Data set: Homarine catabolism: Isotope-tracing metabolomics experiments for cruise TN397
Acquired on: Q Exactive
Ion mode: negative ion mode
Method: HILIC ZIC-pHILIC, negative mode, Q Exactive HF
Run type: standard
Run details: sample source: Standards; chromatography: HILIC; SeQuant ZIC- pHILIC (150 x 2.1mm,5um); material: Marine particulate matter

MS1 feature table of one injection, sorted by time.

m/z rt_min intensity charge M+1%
107.037 8.76 6.3e4 - -
228.070 8.76 5.4e4 - -
201.078 8.76 5.0e4 - -
129.030 8.76 5.0e4 - -
193.997 8.76 4.8e4 - -
76.987 8.78 4.0e5 - -
375.108 8.78 3.3e5 - -
309.044 8.78 2.0e5 - -
100.039 8.78 1.9e5 - -
175.999 8.78 9.2e4 - -
165.077 8.78 9.0e4 - -
365.106 8.78 7.7e4 - -
121.051 8.79 3.5e5 - -
61.027 8.79 1.2e5 - -
112.014 8.79 7.7e4 - -
173.046 8.79 7.3e4 - -
142.040 8.79 5.5e4 - -
239.106 8.79 3.7e4 - -
61.036 8.81 1.2e5 - -
284.268 8.81 6.4e4 - -
61.001 8.82 4.6e5 - -
78.966 8.82 7.5e4 - -
283.078 8.84 3.7e5 - -
96.959 8.85 1.9e5 - -
327.983 8.85 9.8e4 - -
98.035 8.87 1.0e5 - -
61.004 8.87 9.3e4 - -
76.003 8.87 6.9e4 - -
77.968 8.90 7.3e4 - -
199.170 8.90 4.2e4 - -
103.039 8.93 6.4e4 - -
172.023 8.94 5.9e4 - -
133.015 8.96 1.9e5 - -
154.086 8.96 4.4e4 - -
139.050 8.97 5.5e4 - -
114.935 8.97 3.9e4 - -
171.138 8.99 5.3e4 - -
95.028 8.99 5.0e4 - -
212.235 8.99 4.1e4 - -
232.924 9.00 9.9e4 - -
211.912 9.00 9.2e4 - -
94.931 9.00 7.9e4 - -
248.766 9.00 6.2e4 - -
61.969 9.00 6.0e4 - -
361.130 9.00 4.8e4 - -
212.240 9.00 4.1e4 - -
76.990 9.00 3.7e4 - -
80.011 9.02 6.3e4 - -
151.039 9.02 6.1e4 - -
66.008 9.05 2.7e5 - -
138.066 9.05 1.7e5 - -
61.036 9.05 1.2e5 - -
148.062 9.05 5.5e4 - -
115.050 9.05 4.9e4 - -
76.987 9.07 2.2e5 - -
108.019 9.07 2.1e5 - -
116.024 9.07 1.1e5 - -
138.030 9.07 8.6e4 - -
107.037 9.07 6.9e4 - -
78.918 9.07 5.8e4 - -
310.902 9.07 5.6e4 - -
120.056 9.08 4.8e5 1 8
163.062 9.08 3.0e5 - -
108.056 9.08 1.8e5 - -
135.067 9.08 1.8e5 - -
90.009 9.08 1.7e5 - -
172.062 9.08 1.2e5 - -
190.073 9.08 8.2e4 - -
191.093 9.08 6.5e4 - -
95.060 9.08 5.9e4 - -
178.062 9.08 5.8e4 - -
230.105 9.08 5.7e4 - -
174.067 9.08 5.5e4 - -
191.057 9.08 4.9e4 - -
117.045 9.08 4.9e4 - -
176.057 9.08 4.2e4 - -
132.019 9.08 4.2e4 - -
169.051 9.08 4.0e4 - -
239.106 9.08 3.6e4 - -
111.055 9.11 3.5e5 - -
122.035 9.11 3.1e5 - -
160.062 9.11 1.6e5 - -
84.019 9.11 1.2e5 - -
139.050 9.11 1.0e5 - -
119.060 9.11 8.4e4 - -
140.046 9.11 8.2e4 - -
184.062 9.11 7.3e4 - -
216.089 9.11 6.7e4 - -
158.046 9.11 6.6e4 - -
137.046 9.11 6.6e4 - -
94.040 9.11 6.6e4 - -
151.062 9.11 5.9e4 - -
110.024 9.11 5.5e4 - -
112.050 9.11 5.2e4 - -
154.061 9.11 5.2e4 - -
215.009 9.11 4.4e4 - -
188.057 9.11 4.4e4 - -
205.073 9.11 4.2e4 - -
124.057 9.11 4.0e4 - -
112.039 9.11 3.9e4 - -
118.040 9.13 2.8e5 - -
162.067 9.13 1.8e5 - -
175.062 9.13 1.8e5 - -
134.071 9.13 1.5e5 - -
173.083 9.13 1.4e5 - -
177.078 9.13 1.3e5 - -
202.073 9.13 1.1e5 - -
119.024 9.13 9.4e4 - -
187.062 9.13 9.2e4 - -
200.094 9.13 8.4e4 - -
165.077 9.13 6.6e4 - -
201.078 9.13 6.2e4 - -
61.001 9.14 3.8e5 - -
131.035 9.14 3.2e5 - -
171.067 9.14 2.6e5 - -
124.051 9.14 2.6e5 - -
144.056 9.14 1.3e5 - -
160.051 9.14 1.1e5 - -
258.056 9.14 9.7e4 - -
61.037 9.14 8.0e4 - -
164.046 9.14 7.4e4 - -
204.088 9.14 5.3e4 - -
196.062 9.14 5.2e4 - -
176.082 9.14 4.7e4 - -
115.029 9.14 4.4e4 - -
174.954 9.16 9.6e4 - -
171.138 9.16 5.5e4 - -
154.947 9.17 3.2e5 - -
151.051 9.17 4.3e4 - -
95.975 9.19 1.6e5 - -
170.996 9.19 1.3e5 - -
208.934 9.19 1.1e5 - -
92.032 9.19 7.7e4 - -
94.004 9.19 7.5e4 - -
225.089 9.19 5.5e4 - -
156.056 9.19 5.3e4 - -
173.957 9.20 1.4e5 - -
61.027 9.20 9.5e4 - -
199.170 9.20 4.6e4 - -
115.006 9.20 4.0e4 - -
84.027 9.22 6.2e4 - -
112.014 9.22 5.3e4 - -
284.268 9.23 5.2e4 - -
116.034 9.23 5.0e4 - -
242.104 9.23 3.9e4 - -
456.101 9.25 1.3e5 - -
194.905 9.25 1.2e5 - -
226.914 9.25 4.0e4 - -
116.927 9.26 2.5e5 - -
227.546 9.26 1.2e5 - -
155.946 9.26 5.0e4 - -
115.014 9.26 4.9e4 - -
96.984 9.28 1.4e5 - -
82.960 9.28 6.9e4 - -
210.931 9.28 4.9e4 - -
786.156 9.31 5.3e4 - -
93.045 9.34 2.3e5 - -
115.003 9.34 5.3e4 - -
151.050 9.34 3.7e4 - -
149.046 9.36 1.4e5 - -
61.036 9.36 1.1e5 - -
160.062 9.36 8.1e4 - -
158.072 9.36 6.8e4 - -
183.067 9.36 5.2e4 - -
61.017 9.37 4.2e5 - -
114.055 9.37 4.4e4 - -
196.109 9.39 4.8e4 - -
164.082 9.40 5.9e4 - -
93.020 9.40 5.6e4 - -
132.019 9.40 3.7e4 - -
107.036 9.42 4.3e5 - -
308.995 9.42 1.5e5 - -
271.004 9.43 7.0e4 - -
104.024 9.43 6.6e4 - -
156.056 9.43 4.5e4 - -
61.115 9.45 2.6e5 - -
226.913 9.45 4.8e4 - -
61.037 9.46 9.1e4 - -
125.004 9.46 5.7e4 - -
356.120 9.48 3.4e5 1 19
61.002 9.48 2.0e5 - -
91.039 9.48 6.9e4 - -
61.043 9.48 6.2e4 - -
66.008 9.49 2.4e5 - -
94.004 9.49 6.4e4 - -
85.040 9.49 5.2e4 - -
125.006 9.51 1.0e5 - -
214.081 9.52 9.4e4 - -
215.009 9.52 6.5e4 - -
79.956 9.54 3.2e5 - -
61.027 9.54 1.0e5 - -
92.032 9.54 7.6e4 - -
335.095 9.55 8.8e4 - -
256.236 9.55 5.4e4 - -
345.098 9.57 2.2e5 - -
297.973 9.57 1.9e5 - -
228.070 9.57 5.2e4 - -
140.071 9.57 4.1e4 - -
186.078 9.58 1.8e5 - -
407.099 9.58 8.1e4 - -
